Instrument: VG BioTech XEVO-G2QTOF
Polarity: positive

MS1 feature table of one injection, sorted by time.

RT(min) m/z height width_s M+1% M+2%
5.46 406.214 3.8e2 1 - -
5.47 143.067 3.5e2 0 - -
5.47 575.288 4.4e2 1 - -
5.48 551.233 4.7e2 1 50 -
5.48 407.213 2.8e2 1 - -
5.48 409.172 4.2e2 1 - -
5.48 466.256 3.2e2 1 - -
5.48 128.951 2.8e2 4 - -
5.48 169.976 4.3e2 1 - -
5.48 534.224 4.4e2 3 - -
5.48 283.198 3.2e2 2 - -
5.49 560.310 3.1e2 1 - -
5.49 575.279 3.3e2 1 - -
5.49 408.242 3.1e2 1 - -
5.49 153.126 3.0e2 1 - -
5.50 409.163 6.9e2 1 - -
5.50 453.260 4.3e2 2 - -
5.50 453.273 4.3e2 1 - -
5.50 311.202 3.0e2 3 - -
5.50 365.142 5.2e2 2 - -
5.50 128.948 2.8e2 2 - -
5.50 534.213 2.8e2 2 - -
5.50 435.254 5.8e2 3 - -
5.51 283.204 4.2e2 2 - -
5.51 408.269 3.6e2 1 - -
5.51 560.312 3.0e2 1 - -
5.51 408.261 6.0e2 2 - -
5.51 548.199 3.1e2 2 - -
5.51 408.251 3.3e2 1 - -
5.51 169.978 3.8e2 2 - -
5.51 365.139 2.9e2 1 - -
5.53 188.955 2.8e2 1 - -
5.53 574.285 4.4e2 2 - -
5.53 169.976 3.5e2 2 - -
5.53 551.233 2.9e2 1 - -
5.54 565.215 2.9e2 1 - -
5.54 186.957 2.7e2 2 - -
5.55 574.271 3.0e2 2 - -
5.55 639.178 3.7e2 1 - -
5.55 551.227 3.1e2 1 - -
5.56 451.247 3.4e2 1 - -
5.56 1204.426 3.2e2 1 - -
5.57 299.163 6.9e2 4 - -
5.57 1205.459 2.8e2 1 - -
5.57 317.178 5.0e2 1 - -
5.57 505.270 4.0e2 3 25 -
5.57 646.281 2.9e2 1 - -
5.57 1103.482 6.7e2 2 - -
5.57 151.073 3.2e2 1 - -
5.58 1123.500 4.6e2 2 - -
5.58 548.221 3.3e2 1 - -
5.58 450.235 5.0e2 2 - -
5.58 549.211 3.2e2 2 - -
5.58 1183.460 5.0e2 1 74 63
5.58 171.091 4.3e2 1 - -
5.58 548.197 3.7e2 1 - -
5.58 487.267 3.0e2 1 - -
5.58 1183.431 5.9e2 2 - -
5.58 1165.444 5.7e2 1 83 36
5.58 431.225 5.1e2 1 32 -
5.58 646.294 3.2e2 2 - -
5.59 107.086 4.3e2 2 - -
5.59 151.077 3.2e2 2 - -
5.59 529.186 5.1e2 1 - -
5.59 1104.477 3.3e2 2 - -
5.59 586.222 3.9e2 4 - -
5.59 1086.498 3.6e2 2 - -
5.59 628.281 3.3e2 1 32 -
5.59 1166.413 2.9e2 1 - -
5.59 124.083 3.4e2 3 - -
5.59 567.205 3.0e2 2 - -
5.60 107.085 4.1e2 1 - -
5.60 1086.461 4.0e2 1 - -
5.60 431.226 3.6e2 1 - -
5.60 1085.501 3.3e2 1 - -
5.60 317.173 5.5e2 2 - -
5.60 1165.425 4.7e2 2 - -
5.60 1184.441 2.9e2 1 - -
5.60 547.205 6.8e2 1 - -
5.60 639.197 4.9e2 1 25 -
5.61 95.085 2.8e2 3 - -
5.61 547.192 7.0e2 2 - -
5.61 566.213 6.1e2 1 - -
5.61 548.202 3.5e2 0 - -
5.61 1122.504 4.0e2 1 - -
5.62 431.219 4.0e2 1 - -
5.62 567.227 2.8e2 1 - -
5.63 486.264 4.8e2 1 - -
5.63 639.191 4.2e2 2 - -
5.63 574.292 2.8e2 1 - -
5.63 423.288 6.3e2 1 - -
5.64 504.271 3.9e2 1 - -
5.64 721.332 5.4e2 1 - -
5.64 139.110 3.2e2 2 - -
5.65 483.317 3.2e2 2 - -
5.65 188.201 2.9e2 2 - -
5.65 130.965 3.0e2 1 - -
5.65 423.287 4.8e2 1 - -
5.65 594.302 6.7e2 1 - -
5.66 170.091 4.6e2 1 - -
5.66 139.114 3.7e2 1 - -
5.66 441.296 3.1e2 2 - -
5.66 595.224 3.2e2 1 - -
5.66 406.208 2.8e2 1 - -
5.67 153.130 3.0e2 2 - -
5.67 576.306 3.4e2 1 - -
5.68 158.001 2.8e2 1 - -
5.68 186.956 3.1e2 1 - -
5.68 139.987 2.8e2 0 - -
5.68 595.235 3.6e2 0 - -
5.69 169.977 4.9e2 4 - -
5.69 128.950 4.0e2 2 - -
5.69 112.017 6.2e2 2 - -
5.69 485.252 4.8e2 1 36 -
5.69 186.956 3.3e2 1 - -
5.70 533.218 3.0e2 1 - -
5.70 423.284 2.9e2 3 - -
5.70 441.305 4.9e2 1 44 -
5.71 139.110 3.7e2 3 - -
5.71 153.126 2.8e2 1 - -
5.71 520.290 3.7e2 2 - -
5.71 442.297 2.7e2 2 - -
5.71 171.992 2.8e2 1 - -
5.71 365.137 2.9e2 2 - -
5.72 423.299 3.2e2 3 - -
5.72 442.305 4.0e2 2 - -
5.74 470.264 5.6e2 3 - -
5.74 102.032 2.7e2 2 - -
5.75 451.247 5.1e2 4 34 -
5.75 283.173 2.9e2 3 - -
5.75 170.089 4.7e2 5 - -
5.76 433.235 3.1e2 3 - -
5.76 549.220 2.7e2 1 - -
5.76 188.957 2.7e2 1 - -
5.76 531.213 3.1e2 1 - -
5.76 568.234 3.2e2 1 - -
5.78 130.967 4.0e2 1 - -
5.78 153.128 2.7e2 6 - -
5.79 110.020 4.1e2 4 - -
5.80 128.950 3.2e2 4 - -
5.80 186.954 2.9e2 3 - -
5.82 533.227 3.8e2 1 - -
5.83 487.264 5.9e2 1 - -
5.84 171.100 4.0e2 2 - -
5.84 126.101 3.1e2 1 - -
5.84 1151.444 6.8e2 1 - -
5.85 1172.481 7.0e2 1 - -
5.85 551.209 3.2e2 1 - -
5.85 1055.513 3.1e2 0 - -
5.85 623.212 3.2e2 1 - -
5.85 514.314 3.6e2 5 - -
5.85 1036.450 3.4e2 0 - -
5.85 1134.471 3.3e2 1 - -
5.85 382.142 6.2e2 1 25 -
5.85 1018.468 4.7e2 1 41 -
5.85 434.246 3.2e2 1 30 -
5.85 1074.531 2.7e2 1 - -
5.86 301.182 6.0e2 1 - -
5.86 514.192 2.9e2 1 - -
5.86 109.065 3.4e2 2 - -
5.86 382.137 6.5e2 4 - -
5.86 736.301 4.5e2 0 - -
5.86 513.201 5.2e2 1 - -
5.86 171.088 4.7e2 1 - -
5.86 533.220 4.5e2 1 24 -
5.86 124.083 5.8e2 3 - -
5.86 513.191 5.5e2 3 - -
5.86 623.173 4.5e2 1 56 -
5.87 171.091 5.7e2 3 - -
5.87 107.085 5.6e2 2 - -
5.87 1073.480 5.2e2 1 56 -
5.87 1135.454 5.8e2 1 - -
5.87 1097.423 3.3e2 2 - -
5.87 631.305 3.1e2 1 - -
5.87 1018.487 2.9e2 1 - -
5.87 1173.449 7.0e2 1 22 -
5.87 1037.474 5.7e2 2 - -
5.87 1092.506 5.7e2 3 - -
5.87 471.265 3.4e2 1 - -
5.87 434.237 6.1e2 3 - -
5.87 973.526 4.4e2 2 55 -
5.87 937.513 4.0e2 3 73 -
5.87 605.178 2.7e2 2 - -
5.87 955.504 2.7e2 2 - -
5.88 1018.464 4.6e2 2 - -
5.88 1169.968 4.2e2 3 - -
5.88 1037.493 3.9e2 1 - -
5.88 1055.462 3.3e2 1 - -
5.88 416.229 3.9e2 1 - -
5.88 95.085 3.6e2 4 - -
5.88 1116.431 2.8e2 2 - -
5.88 630.295 6.9e2 3 - -
5.88 973.543 4.8e2 1 - -
5.88 612.288 4.5e2 3 - -
5.88 265.156 3.9e2 1 - -
5.89 151.074 6.3e2 4 - -
5.89 1036.507 4.0e2 1 - -
5.89 514.306 3.1e2 1 - -
5.89 1115.420 4.1e2 1 - -
5.89 1017.432 3.5e2 1 - -
5.89 937.497 3.3e2 2 - -
5.89 1073.483 6.3e2 1 - -
5.89 973.522 3.5e2 1 - -
5.89 265.160 5.4e2 4 - -
5.89 612.281 4.3e2 2 - -
5.89 95.086 3.0e2 1 - -
5.89 151.078 5.0e2 1 - -
5.90 1074.510 6.1e2 1 - -
5.90 551.212 4.0e2 1 - -
5.90 124.084 4.8e2 3 - -
5.90 533.202 4.5e2 2 - -
5.90 1173.462 4.5e2 1 39 -
5.90 1173.494 2.9e2 1 - -
5.91 434.235 3.0e2 1 - -
5.91 1152.434 6.4e2 1 - -
5.91 1036.484 5.9e2 2 45 -
5.91 434.242 4.0e2 2 - -
5.91 126.101 4.0e2 1 - -
5.91 124.080 3.8e2 1 - -
5.91 736.302 2.9e2 1 - -
5.91 1037.472 2.8e2 2 - -
5.91 1172.493 6.9e2 1 - -
5.91 1091.493 5.7e2 1 - -
5.91 487.285 4.2e2 1 - -
5.91 631.295 3.5e2 1 - -
5.91 363.126 2.9e2 1 - -
5.91 533.213 4.5e2 1 - -
5.92 612.276 2.9e2 1 - -
5.92 550.227 5.3e2 1 - -
5.92 513.188 2.9e2 2 - -
5.92 488.268 2.8e2 1 - -
5.93 603.266 3.6e2 3 - -
5.93 551.219 3.2e2 1 - -
5.93 605.188 2.8e2 1 - -
5.93 1172.448 5.9e2 1 34 -
5.93 107.086 3.5e2 2 - -
5.93 470.267 6.7e2 1 - -
5.93 488.280 3.3e2 1 - -
5.93 550.213 5.3e2 1 - -
5.93 415.218 3.1e2 1 - -
5.93 110.020 3.2e2 1 - -
5.93 1073.492 3.0e2 1 - -
5.94 1152.470 3.8e2 1 - -
5.94 550.222 6.2e2 0 - -
5.94 163.039 3.6e2 1 - -
5.95 1071.469 2.9e2 1 - -
5.95 1170.498 5.3e2 1 - -
5.95 569.217 5.1e2 1 - -
5.95 110.018 4.0e2 1 - -
5.96 623.178 2.8e2 1 - -
5.96 602.275 4.4e2 1 - -
5.97 600.296 7.0e2 3 39 21
5.98 169.973 4.3e2 1 - -
5.99 569.235 2.9e2 0 - -
6.00 110.020 4.7e2 1 - -
6.01 548.318 5.6e2 1 31 -
6.01 541.220 3.6e2 1 - -
6.01 546.309 3.3e2 2 - -
6.01 130.967 3.3e2 3 - -
6.02 1005.534 3.2e2 1 - -
6.02 153.127 3.4e2 1 - -
6.02 486.257 4.9e2 2 - -
6.03 520.290 6.6e2 3 - -
6.03 281.154 5.5e2 3 - -
6.03 128.951 3.7e2 3 - -
6.04 567.237 4.9e2 1 - -
6.04 169.978 3.4e2 4 - -
6.04 548.324 5.3e2 3 - -
6.04 520.305 3.6e2 1 51 -
6.04 546.314 2.8e2 0 - -
6.04 193.123 3.6e2 2 - -
6.04 151.109 2.7e2 1 - -
6.04 184.986 3.1e2 2 - -
6.04 130.965 2.8e2 2 - -
6.04 541.222 4.0e2 2 - -
6.04 548.333 3.4e2 1 - -
6.06 123.080 2.7e2 1 - -
6.06 184.983 2.8e2 1 - -
6.07 211.128 3.0e2 1 - -
6.07 186.957 2.7e2 1 - -
6.07 186.954 3.5e2 1 - -
6.08 111.521 3.8e2 0 - -
6.08 130.968 3.2e2 1 - -
6.08 158.004 2.8e2 1 - -
6.09 567.228 3.4e2 2 - -
6.10 186.953 2.8e2 2 - -
6.10 184.983 4.0e2 1 - -
6.10 169.975 3.6e2 1 - -
6.12 111.522 3.0e2 1 - -
6.13 130.966 4.7e2 1 - -
6.13 213.145 3.1e2 2 - -
6.14 283.169 6.1e2 2 - -
6.14 169.975 3.5e2 1 - -
6.15 184.986 2.9e2 1 - -
6.15 153.129 3.2e2 1 - -
6.16 128.949 3.2e2 1 - -
6.16 569.245 5.6e2 3 45 -
6.17 169.123 3.0e2 2 - -
6.17 551.239 4.5e2 1 - -
6.18 158.004 3.0e2 2 - -
6.18 567.218 4.3e2 1 - -
6.18 128.950 3.3e2 1 - -
6.19 125.096 4.3e2 2 - -
6.19 172.106 3.1e2 1 - -
6.20 535.234 5.0e2 1 - -
6.20 549.216 4.4e2 1 - -
6.20 139.987 3.0e2 2 - -
6.21 517.226 3.1e2 2 - -
6.21 153.129 2.8e2 1 - -
6.21 186.955 3.2e2 2 - -
6.22 517.218 2.7e2 1 - -
6.22 453.267 3.4e2 1 - -
6.23 535.239 5.0e2 1 - -
6.23 471.286 6.0e2 0 - -
6.23 1137.460 2.8e2 3 - -
6.24 533.222 5.5e2 2 - -
6.24 607.199 3.8e2 2 43 -
6.24 1057.522 3.3e2 2 66 -
6.26 586.264 5.0e2 2 - -
6.27 586.273 3.6e2 2 - -
6.27 607.208 2.9e2 2 - -
6.27 453.261 3.6e2 0 - -
6.28 365.142 2.9e2 2 - -
6.29 600.296 3.3e2 1 - -
6.30 169.973 3.3e2 1 - -
6.30 549.209 3.6e2 1 - -
6.30 153.127 4.1e2 1 - -
6.31 169.978 4.1e2 3 - -
6.31 567.230 3.6e2 1 - -
6.32 130.965 2.9e2 1 - -
6.32 171.136 2.8e2 1 - -
6.33 453.270 3.2e2 1 - -
6.35 534.347 3.1e2 1 28 -
6.35 551.225 3.1e2 1 - -
6.35 285.180 2.8e2 2 - -
6.35 285.185 4.8e2 2 - -
6.35 169.082 4.4e2 1 - -
6.36 169.978 3.7e2 0 - -
6.36 90.505 2.8e2 2 - -
6.37 169.978 3.7e2 2 - -
6.38 153.128 4.1e2 2 - -
6.38 111.520 2.9e2 2 - -
6.39 283.167 4.8e2 3 - -
6.39 532.327 3.5e2 1 - -
6.39 128.952 3.0e2 1 - -
6.40 186.955 2.9e2 2 - -
6.40 451.247 4.6e2 2 - -
6.40 184.987 3.1e2 3 - -
6.40 283.177 2.9e2 2 - -
6.41 153.131 2.8e2 1 - -
6.41 469.251 3.4e2 1 - -
6.41 515.193 2.9e2 1 - -
6.42 169.975 2.9e2 1 - -
6.43 516.211 3.1e2 1 48 -
6.43 139.988 3.4e2 3 - -
6.43 130.967 3.6e2 1 - -
6.43 184.985 3.0e2 1 - -
6.44 171.142 2.9e2 1 - -
6.44 515.214 5.3e2 1 - -
6.45 90.505 2.9e2 1 - -
6.45 111.520 2.8e2 1 - -
6.46 515.204 3.3e2 1 - -
6.46 90.506 3.0e2 1 - -
6.47 184.983 2.9e2 1 - -
6.49 110.018 3.6e2 1 - -
6.49 184.988 3.2e2 3 - -
6.50 110.020 4.8e2 4 - -
6.50 153.127 4.3e2 3 - -
6.50 471.266 2.7e2 2 - -
6.51 128.951 2.8e2 4 - -
6.51 535.241 3.1e2 2 - -
6.51 169.978 3.8e2 5 - -
6.51 267.176 3.6e2 1 - -
6.51 455.282 3.4e2 1 - -
6.51 534.336 2.8e2 1 - -
6.52 471.274 5.1e2 2 - -
6.52 453.264 5.6e2 2 25 -
6.52 171.138 3.3e2 1 - -
6.52 130.966 3.0e2 1 - -
6.53 293.190 4.9e2 2 - -
6.53 437.263 3.0e2 1 - -
6.54 283.170 3.4e2 2 - -
6.54 453.260 5.0e2 1 - -
6.54 435.248 4.7e2 1 - -
6.56 184.982 3.4e2 1 - -
6.56 130.965 3.1e2 2 - -
6.56 453.261 2.7e2 2 - -
6.59 111.521 3.1e2 2 - -
6.60 295.229 2.9e2 1 - -
6.60 90.507 3.2e2 1 - -
6.61 110.020 3.6e2 2 - -
6.61 184.985 3.7e2 4 - -
6.61 139.987 2.9e2 1 - -
6.62 186.957 3.3e2 3 - -
6.62 169.975 3.2e2 1 - -
6.63 90.504 2.7e2 2 - -
6.64 169.979 3.6e2 1 - -
6.65 110.022 2.7e2 1 - -
6.65 169.976 3.4e2 2 - -
6.66 130.965 3.3e2 5 - -
